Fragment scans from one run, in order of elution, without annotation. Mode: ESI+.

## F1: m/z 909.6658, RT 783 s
398.339/0.647 | 399.344/1.000 | 400.344/0.410 | 401.351/0.050

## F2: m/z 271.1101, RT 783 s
95.046/0.046 | 115.053/0.284 | 117.056/0.046 | 119.045/0.059 | 128.055/0.125 | 129.062/0.180 | 138.083/0.048 | 139.050/0.102 | 140.054/0.075 | 142.065/0.135 | 143.061/0.079 | 156.075/0.053 | 166.059/0.076 | 169.075/0.218 | 183.083/0.060 | 229.095/0.108 | 257.092/1.000 | 258.094/0.221

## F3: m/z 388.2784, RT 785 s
96.035/0.320 | 102.092/0.269 | 105.072/0.320 | 112.032/0.264 | 258.010/0.244 | 273.151/0.244 | 291.162/0.244 | 292.252/0.370 | 301.186/0.244 | 317.212/0.264 | 328.157/0.274 | 329.076/0.284 | 333.215/0.254 | 335.240/1.000 | 336.231/0.289 | 365.297/0.244 | 369.123/0.583 | 386.204/0.264

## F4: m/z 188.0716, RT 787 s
89.034/0.029 | 101.023/0.030 | 102.043/1.000 | 103.043/0.332 | 104.046/0.075 | 105.055/0.042 | 115.056/0.038 | 117.055/0.545 | 118.060/0.055 | 119.051/0.034 | 128.049/0.283 | 129.055/0.393 | 130.066/0.120 | 133.048/0.081 | 134.054/0.034 | 145.047/0.046 | 160.081/0.042 | 188.071/0.034

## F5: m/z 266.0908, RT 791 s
94.061/0.695 | 105.072/0.339 | 116.043/0.509 | 117.058/0.458 | 118.060/0.899 | 121.083/0.085 | 130.071/1.000 | 135.017/0.593 | 164.932/0.254 | 264.076/0.797 | 264.169/0.526

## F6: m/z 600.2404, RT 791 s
111.050/0.375 | 257.086/0.451 | 275.087/0.431 | 298.129/0.389 | 304.101/0.514 | 311.147/0.528 | 320.127/0.465 | 323.037/0.417 | 333.068/0.750 | 348.985/0.417 | 353.137/0.396 | 354.131/0.424 | 363.121/0.403 | 365.057/1.000 | 481.182/0.528 | 512.792/0.389 | 534.279/0.396 | 584.361/0.535

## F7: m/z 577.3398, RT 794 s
107.064/0.040 | 110.068/0.084 | 122.061/0.050 | 123.078/0.076 | 124.080/0.065 | 277.213/0.047 | 278.227/0.027 | 283.114/0.049 | 286.173/0.021 | 291.117/0.021 | 294.177/0.022 | 382.312/0.022 | 407.249/0.020 | 421.118/0.020 | 541.240/0.022 | 561.331/0.026 | 575.331/0.052 | 577.340/1.000

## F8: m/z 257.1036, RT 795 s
94.062/0.565 | 103.059/0.984 | 104.038/1.000 | 105.097/0.887 | 107.053/0.992 | 108.077/0.613 | 109.090/0.290 | 113.026/0.290 | 116.052/0.363 | 117.051/0.420 | 121.073/0.347 | 122.073/0.371 | 129.069/0.371 | 135.090/0.428 | 140.055/0.524 | 147.088/0.387 | 200.091/0.355 | 255.138/0.387

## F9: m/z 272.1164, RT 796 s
97.064/0.013 | 102.035/0.015 | 107.048/0.154 | 108.050/0.026 | 116.055/0.023 | 117.056/0.028 | 118.062/0.027 | 128.048/0.011 | 129.046/0.016 | 130.045/0.022 | 131.073/0.016 | 133.048/0.014 | 140.045/0.013 | 164.101/0.014 | 256.081/0.031 | 257.087/0.025 | 270.109/0.048 | 272.115/1.000

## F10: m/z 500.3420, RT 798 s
98.057/0.229 | 102.092/0.220 | 139.048/0.275 | 148.058/0.220 | 280.109/0.266 | 290.135/0.243 | 290.236/0.248 | 310.190/0.225 | 330.139/0.261 | 339.151/0.316 | 357.153/0.427 | 378.273/0.289 | 383.134/0.216 | 385.242/0.413 | 451.272/0.229 | 482.163/0.234 | 498.336/0.486 | 500.341/1.000

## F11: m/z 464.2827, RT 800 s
107.082/0.449 | 109.070/0.465 | 116.060/0.425 | 121.060/0.394 | 185.069/0.402 | 265.108/0.449 | 289.196/0.402 | 297.173/0.386 | 299.135/0.716 | 317.139/0.662 | 329.090/0.551 | 330.107/1.000 | 356.047/0.409 | 415.135/0.394 | 446.283/0.394 | 447.247/0.575 | 462.186/0.543 | 464.280/0.417

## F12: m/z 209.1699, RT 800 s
93.055/0.484 | 105.057/0.264 | 106.072/0.277 | 107.060/0.271 | 109.074/0.323 | 114.086/0.264 | 115.054/0.832 | 119.045/0.355 | 120.077/0.335 | 121.078/1.000 | 122.066/0.264 | 123.091/0.258 | 133.070/0.355 | 134.078/0.839 | 135.112/0.297 | 140.040/0.323 | 191.125/0.271 | 193.071/0.239

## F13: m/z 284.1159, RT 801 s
91.046/0.029 | 103.054/0.034 | 104.042/0.021 | 105.072/0.035 | 106.058/0.019 | 107.054/0.022 | 115.054/0.183 | 116.053/0.031 | 130.066/0.096 | 140.056/0.055 | 167.060/0.024 | 252.069/0.019 | 256.105/0.024 | 257.095/0.022 | 265.099/0.053 | 281.089/0.018 | 282.121/0.033 | 284.117/1.000

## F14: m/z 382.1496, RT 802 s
98.104/0.083 | 100.024/0.102 | 112.047/0.108 | 118.089/0.102 | 165.021/0.095 | 172.137/0.097 | 250.109/0.305 | 277.057/0.153 | 315.158/0.121 | 339.130/0.089 | 345.136/0.121 | 346.184/0.097 | 348.356/0.114 | 356.257/0.091 | 364.182/0.089 | 380.225/0.167 | 380.352/0.220 | 382.151/1.000

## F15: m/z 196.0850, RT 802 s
89.027/0.383 | 90.120/0.060 | 93.052/0.248 | 96.041/0.295 | 99.006/0.141 | 109.052/0.060 | 115.058/0.685 | 116.043/0.275 | 117.059/1.000 | 120.054/0.295 | 121.014/0.376 | 121.079/0.134 | 125.075/0.322 | 138.141/0.329 | 142.054/0.235 | 151.096/0.376 | 168.067/0.181

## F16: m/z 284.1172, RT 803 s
95.008/0.017 | 111.043/0.020 | 115.056/0.145 | 116.049/0.039 | 117.059/0.037 | 130.061/0.200 | 139.973/0.018 | 140.048/0.044 | 141.058/0.045 | 158.056/0.026 | 223.281/0.018 | 256.097/0.043 | 257.093/0.028 | 265.148/0.021 | 266.076/0.019 | 282.103/0.031 | 282.210/0.019 | 284.118/1.000

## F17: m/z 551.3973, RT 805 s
102.083/0.223 | 105.068/0.267 | 257.159/0.137 | 302.167/0.222 | 326.217/0.134 | 420.284/0.134 | 421.286/0.168 | 455.386/0.132 | 462.308/0.132 | 480.302/0.200 | 497.374/1.000 | 498.384/0.273 | 499.386/0.143 | 515.387/0.278 | 516.383/0.168 | 531.269/0.154 | 533.381/0.190 | 549.327/0.255

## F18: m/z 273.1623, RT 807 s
91.055/1.000 | 94.061/0.310 | 96.078/0.236 | 102.026/0.236 | 103.045/0.276 | 107.077/0.281 | 115.059/0.517 | 118.069/0.328 | 121.076/0.281 | 122.082/0.339 | 123.089/0.713 | 125.056/0.241 | 144.072/0.247 | 151.071/0.247 | 254.102/0.276 | 257.088/0.333 | 259.096/0.264 | 271.113/0.557

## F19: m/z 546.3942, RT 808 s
108.043/0.441 | 113.061/0.528 | 290.115/0.614 | 308.128/0.551 | 312.137/0.543 | 359.292/0.520 | 371.220/0.788 | 384.311/0.670 | 401.198/0.520 | 405.122/0.732 | 412.310/0.504 | 449.149/0.473 | 493.320/0.464 | 503.250/0.922 | 529.322/0.661 | 543.396/0.449 | 544.255/0.835 | 544.352/1.000

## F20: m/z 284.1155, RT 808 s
94.075/0.042 | 99.000/0.042 | 113.038/0.064 | 115.052/0.094 | 116.046/0.039 | 120.077/0.075 | 123.070/0.033 | 130.061/0.075 | 140.036/0.034 | 158.111/0.049 | 256.107/0.035 | 265.112/0.054 | 266.186/0.035 | 267.114/0.084 | 269.079/0.042 | 281.098/0.038 | 282.157/0.076 | 284.116/1.000

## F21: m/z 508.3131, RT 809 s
98.092/0.289 | 117.029/0.321 | 122.068/0.342 | 147.073/0.305 | 266.115/0.353 | 296.161/0.505 | 297.166/0.453 | 298.077/0.337 | 325.092/0.326 | 372.277/0.574 | 375.099/0.279 | 380.323/0.379 | 476.211/0.379 | 490.243/0.268 | 491.280/0.905 | 505.346/0.369 | 506.205/1.000 | 506.353/0.758

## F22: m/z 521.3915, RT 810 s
108.089/0.050 | 270.071/0.278 | 282.075/0.068 | 284.109/0.157 | 288.090/0.193 | 317.164/0.056 | 319.147/0.051 | 330.119/0.056 | 339.261/0.049 | 367.116/0.056 | 368.132/0.051 | 476.128/0.086 | 485.352/0.069 | 488.228/0.059 | 492.199/0.065 | 503.386/0.212 | 519.380/0.081 | 521.391/1.000

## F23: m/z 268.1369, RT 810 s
91.054/0.486 | 96.036/0.345 | 96.083/0.288 | 98.979/0.192 | 105.064/0.271 | 107.050/0.322 | 108.046/1.000 | 109.049/0.475 | 111.081/0.260 | 117.073/0.322 | 120.078/0.254 | 122.062/0.277 | 125.080/0.169 | 128.065/0.362 | 130.065/0.237 | 141.957/0.220 | 167.071/0.322 | 251.130/0.237

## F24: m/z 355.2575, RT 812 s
91.045/0.800 | 112.033/0.790 | 115.051/0.676 | 129.063/0.467 | 131.085/0.790 | 257.105/0.400 | 260.163/0.410 | 270.141/0.438 | 287.126/0.390 | 292.194/0.476 | 295.122/0.790 | 301.211/0.495 | 319.237/0.419 | 335.126/0.410 | 336.140/1.000 | 337.221/0.505 | 338.246/0.714 | 353.241/0.476

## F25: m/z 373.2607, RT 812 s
91.052/0.029 | 105.065/0.095 | 107.081/0.025 | 121.098/0.023 | 131.082/0.034 | 133.108/0.026 | 258.143/0.028 | 275.193/0.023 | 299.203/0.024 | 300.185/0.046 | 313.208/0.028 | 319.228/0.030 | 320.242/0.024 | 337.262/0.063 | 355.261/1.000 | 356.265/0.200 | 371.198/0.025 | 373.257/0.232

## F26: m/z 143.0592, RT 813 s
112.022/0.427 | 113.024/1.000 | 114.028/0.151 | 126.040/0.202

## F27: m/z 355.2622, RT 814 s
104.049/0.047 | 105.068/0.114 | 109.057/0.027 | 119.082/0.100 | 171.117/0.033 | 261.178/0.029 | 269.177/0.028 | 272.118/0.034 | 295.230/0.030 | 298.140/0.041 | 301.200/0.056 | 309.194/0.030 | 319.249/0.047 | 336.133/0.043 | 337.244/0.123 | 338.252/0.041 | 339.098/0.040 | 355.261/1.000

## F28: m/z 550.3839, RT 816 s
91.047/0.023 | 98.090/0.033 | 291.099/0.027 | 295.162/0.031 | 303.058/0.021 | 373.175/0.032 | 413.110/0.022 | 414.339/0.293 | 415.342/0.090 | 416.358/0.024 | 421.168/0.028 | 457.109/0.022 | 531.208/0.023 | 533.364/0.044 | 535.344/0.023 | 536.324/0.034 | 548.310/0.030 | 550.384/1.000

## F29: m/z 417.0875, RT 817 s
96.041/0.191 | 126.089/0.175 | 263.096/0.189 | 286.036/0.271 | 301.072/0.179 | 303.075/0.189 | 321.038/0.187 | 331.079/0.469 | 332.069/0.268 | 349.046/0.252 | 351.023/0.208 | 363.095/0.669 | 364.101/0.280 | 367.047/1.000 | 369.042/0.543 | 385.060/0.799 | 415.174/0.198 | 415.321/0.245

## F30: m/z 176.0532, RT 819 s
105.075/1.000 | 106.994/0.333 | 111.985/0.167 | 117.053/0.849 | 135.017/0.135 | 147.093/0.159

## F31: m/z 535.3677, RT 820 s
105.068/0.012 | 128.106/0.012 | 145.132/0.014 | 289.170/0.016 | 290.173/0.016 | 343.215/0.011 | 351.090/0.011 | 475.305/0.013 | 479.360/0.029 | 480.368/0.013 | 497.373/0.035 | 498.376/0.021 | 515.383/0.142 | 516.383/0.079 | 517.364/0.011 | 519.334/0.033 | 533.394/0.090 | 535.365/1.000

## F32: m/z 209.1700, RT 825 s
94.060/0.374 | 95.062/0.105 | 104.046/0.161 | 106.059/0.183 | 107.068/0.097 | 108.083/0.180 | 109.070/0.130 | 113.050/0.113 | 115.053/0.188 | 119.062/0.114 | 121.074/1.000 | 122.078/0.282 | 123.092/0.162 | 133.071/0.120 | 134.078/0.201 | 135.086/0.132 | 140.050/0.081 | 153.101/0.264

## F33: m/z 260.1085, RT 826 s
103.049/0.037 | 104.048/0.056 | 115.054/0.151 | 116.052/0.033 | 117.059/0.049 | 120.075/0.014 | 126.045/0.016 | 127.067/0.015 | 128.045/0.032 | 130.064/0.369 | 131.068/0.026 | 142.069/0.031 | 143.069/0.096 | 154.071/0.039 | 155.067/0.038 | 232.106/0.020 | 232.181/0.016 | 260.108/1.000

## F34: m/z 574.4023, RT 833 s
100.073/0.553 | 107.084/0.101 | 123.078/0.098 | 323.219/0.103 | 357.099/0.085 | 365.233/0.090 | 373.152/0.095 | 407.236/0.103 | 413.306/0.419 | 423.243/0.107 | 440.201/0.087 | 517.131/0.093 | 537.280/0.104 | 545.192/0.087 | 557.417/0.137 | 571.372/1.000 | 572.159/0.161 | 572.365/0.697

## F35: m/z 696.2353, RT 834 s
270.120/0.124 | 295.108/0.144 | 313.098/0.140 | 342.069/0.104 | 369.053/0.124 | 414.336/0.362 | 415.339/0.126 | 419.087/0.132 | 425.088/0.106 | 436.178/0.102 | 475.168/0.124 | 566.158/1.000 | 567.168/0.400 | 568.172/0.102 | 622.393/0.110 | 680.321/0.110 | 694.249/0.142 | 694.409/0.178

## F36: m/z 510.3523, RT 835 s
98.090/0.201 | 109.099/0.034 | 299.118/0.037 | 340.291/0.056 | 360.089/0.033 | 366.306/0.069 | 380.328/0.197 | 381.334/0.059 | 390.268/0.040 | 396.319/0.109 | 398.374/0.038 | 465.243/0.036 | 474.348/0.047 | 490.202/0.035 | 492.161/0.036 | 492.364/0.068 | 508.231/0.060 | 510.351/1.000

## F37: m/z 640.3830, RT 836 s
121.063/0.344 | 296.152/0.172 | 323.306/0.216 | 351.121/0.227 | 377.173/0.172 | 378.132/0.166 | 384.181/0.184 | 404.125/0.187 | 416.248/0.169 | 433.104/0.166 | 581.209/0.204 | 608.196/0.163 | 622.345/0.175 | 623.343/0.443 | 637.400/0.184 | 638.223/0.227 | 638.431/0.242 | 640.384/1.000

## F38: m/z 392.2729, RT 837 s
96.042/0.223 | 105.072/0.073 | 106.069/0.027 | 111.062/0.051 | 180.882/0.028 | 258.117/0.097 | 263.116/0.027 | 274.108/0.033 | 276.114/0.133 | 278.083/0.028 | 279.228/0.038 | 302.205/0.029 | 304.249/0.031 | 321.220/0.029 | 331.054/0.034 | 332.114/0.029 | 390.201/0.039 | 392.278/1.000

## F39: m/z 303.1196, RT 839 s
96.087/0.267 | 103.061/0.283 | 105.034/1.000 | 107.043/0.278 | 108.029/0.461 | 117.053/0.272 | 128.051/0.350 | 137.057/0.477 | 145.070/0.250 | 269.167/0.316 | 270.079/0.261 | 273.221/0.250 | 275.081/0.261 | 283.074/0.311 | 284.040/0.283 | 286.046/0.550 | 287.185/0.350 | 301.129/0.361

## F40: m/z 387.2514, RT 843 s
95.082/0.455 | 107.073/0.947 | 115.054/0.432 | 119.085/0.455 | 293.052/0.432 | 299.186/0.470 | 308.101/0.599 | 315.118/0.667 | 333.211/1.000 | 351.236/0.667 | 352.179/0.387 | 357.103/0.545 | 368.159/0.674 | 369.150/0.379 | 370.166/0.758 | 371.264/0.599 | 385.127/0.538 | 385.296/0.659

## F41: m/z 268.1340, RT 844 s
91.051/0.161 | 92.059/0.024 | 93.067/0.053 | 102.046/0.025 | 103.051/1.000 | 104.060/0.117 | 121.061/0.340 | 122.063/0.029 | 131.048/0.224 | 132.051/0.045 | 155.054/0.024 | 253.039/0.024 | 265.096/0.021 | 266.134/0.029 | 268.134/0.044

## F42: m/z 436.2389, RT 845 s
105.074/0.125 | 106.026/0.182 | 109.068/0.068 | 262.137/0.126 | 269.171/0.070 | 280.137/0.129 | 302.207/0.082 | 308.145/0.085 | 309.124/0.141 | 318.101/0.070 | 341.376/0.074 | 344.109/0.090 | 356.198/0.074 | 417.169/0.073 | 418.227/0.281 | 419.275/0.123 | 434.142/0.137 | 436.241/1.000

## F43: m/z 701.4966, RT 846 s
104.071/0.283 | 113.093/0.273 | 131.051/0.259 | 268.134/0.293 | 269.098/0.317 | 269.190/0.254 | 315.230/0.493 | 329.006/0.249 | 333.098/0.293 | 351.192/0.278 | 353.226/1.000 | 359.123/0.283 | 403.236/0.283 | 436.235/0.605 | 437.227/0.337 | 449.147/0.254 | 684.403/0.385 | 699.419/0.395

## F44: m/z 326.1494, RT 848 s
91.064/0.074 | 98.992/0.077 | 104.051/0.077 | 110.059/0.158 | 122.079/0.073 | 128.082/0.074 | 143.062/0.096 | 154.069/0.174 | 155.062/0.114 | 255.105/0.137 | 269.078/0.348 | 280.136/0.543 | 281.144/0.264 | 295.130/0.084 | 298.128/0.086 | 310.173/0.160 | 324.157/0.138 | 326.147/1.000

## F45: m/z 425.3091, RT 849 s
98.089/0.495 | 100.054/0.542 | 104.060/0.477 | 125.016/0.467 | 267.056/0.636 | 280.088/1.000 | 282.131/0.813 | 294.173/0.692 | 321.115/0.467 | 331.207/0.505 | 351.136/0.579 | 355.244/0.589 | 367.142/0.533 | 371.258/0.757 | 406.145/0.608 | 407.116/0.626 | 408.252/0.626 | 409.160/0.738

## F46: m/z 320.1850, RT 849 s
105.058/0.527 | 109.067/0.278 | 112.071/0.278 | 119.080/0.308 | 124.091/0.320 | 132.057/0.361 | 150.115/0.296 | 262.140/0.450 | 263.175/0.272 | 266.182/0.325 | 274.188/0.385 | 274.292/0.266 | 284.100/0.260 | 302.188/1.000 | 303.163/0.396 | 304.066/0.290 | 304.255/0.314 | 320.190/0.592

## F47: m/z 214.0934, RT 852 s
93.053/0.075 | 96.927/0.033 | 97.006/0.149 | 97.981/0.077 | 99.022/0.156 | 101.015/0.077 | 111.088/0.075 | 112.015/0.033 | 112.928/0.021 | 113.045/0.080 | 113.129/0.023 | 115.055/0.198 | 116.019/0.061 | 126.036/1.000 | 128.046/0.084 | 142.026/0.058 | 144.035/0.087

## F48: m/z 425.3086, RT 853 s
95.079/0.971 | 100.079/0.457 | 117.093/0.466 | 152.067/0.505 | 266.140/0.466 | 275.189/0.505 | 313.101/0.544 | 324.176/0.544 | 337.064/0.612 | 347.163/0.554 | 353.243/0.563 | 379.114/0.583 | 394.319/0.515 | 396.024/0.621 | 406.284/0.835 | 409.128/0.563 | 409.269/0.534 | 423.245/1.000

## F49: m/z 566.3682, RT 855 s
107.083/0.126 | 258.148/0.268 | 284.172/0.533 | 300.188/0.204 | 302.173/1.000 | 303.171/0.315 | 326.217/0.376 | 327.223/0.169 | 328.188/0.136 | 434.291/0.156 | 435.303/0.170 | 452.311/0.413 | 476.311/0.943 | 477.313/0.214 | 494.327/0.654 | 495.321/0.315 | 512.344/0.264 | 566.366/0.199

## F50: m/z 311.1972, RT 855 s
103.049/0.518 | 104.059/0.494 | 105.066/0.819 | 106.064/0.470 | 107.071/0.578 | 108.038/1.000 | 131.070/0.554 | 150.102/0.578 | 250.059/0.578 | 271.853/0.651 | 275.211/0.927 | 276.215/0.494 | 282.149/0.542 | 292.198/0.530 | 295.066/0.710 | 296.111/0.494 | 306.100/0.530 | 309.255/0.590

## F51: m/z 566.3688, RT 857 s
105.064/0.245 | 122.054/0.166 | 258.141/0.145 | 270.144/0.227 | 272.164/0.153 | 284.163/0.361 | 302.172/1.000 | 303.184/0.134 | 326.211/0.494 | 327.226/0.174 | 434.303/0.376 | 458.314/0.152 | 476.312/0.695 | 477.317/0.159 | 494.317/0.571 | 495.332/0.164 | 513.323/0.155 | 564.391/0.140

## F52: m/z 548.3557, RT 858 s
105.067/0.802 | 273.093/0.698 | 306.102/0.660 | 364.170/0.585 | 399.277/0.529 | 412.088/0.670 | 412.320/0.802 | 414.329/0.887 | 448.293/0.971 | 489.279/0.670 | 492.250/1.000 | 494.445/0.557 | 513.374/0.727 | 531.234/0.547 | 533.303/0.670 | 545.405/0.660 | 546.157/0.849 | 546.378/0.868

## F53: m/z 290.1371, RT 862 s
95.076/0.647 | 98.073/0.191 | 99.038/0.208 | 101.064/0.199 | 105.069/0.319 | 106.024/0.170 | 107.080/0.187 | 108.045/1.000 | 113.963/0.199 | 119.072/0.178 | 131.071/0.212 | 133.096/0.174 | 136.046/0.249 | 152.065/0.170 | 155.105/0.232 | 161.016/0.203 | 271.039/0.195 | 288.120/0.212

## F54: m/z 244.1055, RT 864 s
94.059/0.162 | 103.053/0.552 | 104.055/0.108 | 105.067/1.000 | 106.069/0.109 | 107.061/0.100 | 112.038/0.079 | 115.054/0.089 | 118.058/0.101 | 119.086/0.070 | 121.065/0.093 | 128.046/0.170 | 129.051/0.108 | 130.063/0.302 | 143.109/0.080 | 146.057/0.158 | 147.055/0.083 | 155.103/0.060

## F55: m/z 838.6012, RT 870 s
299.082/0.079 | 303.087/0.111 | 313.162/0.096 | 397.046/0.099 | 424.326/0.092 | 430.289/1.000 | 431.154/0.152 | 431.296/0.921 | 432.306/0.255 | 433.177/0.122 | 433.330/0.105 | 434.232/0.105 | 435.191/0.161 | 445.161/0.084 | 449.303/0.137 | 484.198/0.083 | 545.949/0.103 | 824.314/0.081

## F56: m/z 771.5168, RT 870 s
272.163/0.652 | 290.159/0.261 | 296.158/0.495 | 314.172/1.000 | 322.086/0.271 | 332.188/0.923 | 362.178/0.291 | 363.186/0.298 | 364.203/0.321 | 365.167/0.365 | 372.289/0.385 | 382.256/0.227 | 390.296/0.278 | 391.298/0.231 | 408.305/0.649 | 409.331/0.398 | 430.311/0.321 | 431.285/0.251

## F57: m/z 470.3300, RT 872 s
105.069/0.418 | 129.068/0.275 | 262.095/0.418 | 275.130/0.275 | 279.172/0.286 | 290.100/0.275 | 297.192/0.381 | 320.070/0.281 | 351.095/0.402 | 356.272/0.275 | 378.151/0.286 | 397.289/0.339 | 400.128/0.281 | 412.275/0.296 | 430.288/1.000 | 453.299/0.323 | 454.113/0.296 | 468.329/0.545

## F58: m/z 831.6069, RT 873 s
319.252/0.058 | 320.237/0.046 | 337.254/0.183 | 338.249/0.101 | 354.278/0.566 | 355.276/0.274 | 356.285/0.046 | 372.286/0.207 | 390.305/0.071 | 406.224/0.055 | 408.310/1.000 | 409.318/0.230 | 425.325/0.095 | 427.251/0.165 | 483.315/0.045 | 815.610/0.355 | 816.610/0.224 | 817.625/0.106

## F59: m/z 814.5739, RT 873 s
100.073/0.096 | 283.197/0.063 | 297.227/0.051 | 337.250/0.205 | 338.259/0.071 | 353.246/0.165 | 354.281/0.716 | 355.265/0.327 | 356.261/0.052 | 372.283/0.343 | 373.284/0.211 | 389.283/0.051 | 390.287/0.132 | 391.300/0.051 | 408.311/1.000 | 409.156/0.067 | 409.310/0.299 | 425.333/0.048

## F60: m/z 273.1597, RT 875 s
94.059/0.029 | 95.083/0.038 | 96.067/0.060 | 105.064/0.117 | 106.049/0.032 | 107.045/0.214 | 108.074/0.031 | 115.049/0.035 | 117.062/0.046 | 121.070/0.162 | 122.086/0.116 | 124.066/0.033 | 131.047/0.034 | 151.069/0.057 | 255.116/0.030 | 260.036/0.029 | 271.134/0.091 | 273.160/1.000

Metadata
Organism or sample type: Bacillus velezensis
MS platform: micrOTOF-Q II
Study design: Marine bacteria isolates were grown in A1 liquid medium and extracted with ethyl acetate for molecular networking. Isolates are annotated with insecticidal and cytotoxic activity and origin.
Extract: ethyl acetate
Insecticidal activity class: C
Method: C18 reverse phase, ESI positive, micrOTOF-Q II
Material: bacterial culture extract
Medium: A1 liquid medium
Data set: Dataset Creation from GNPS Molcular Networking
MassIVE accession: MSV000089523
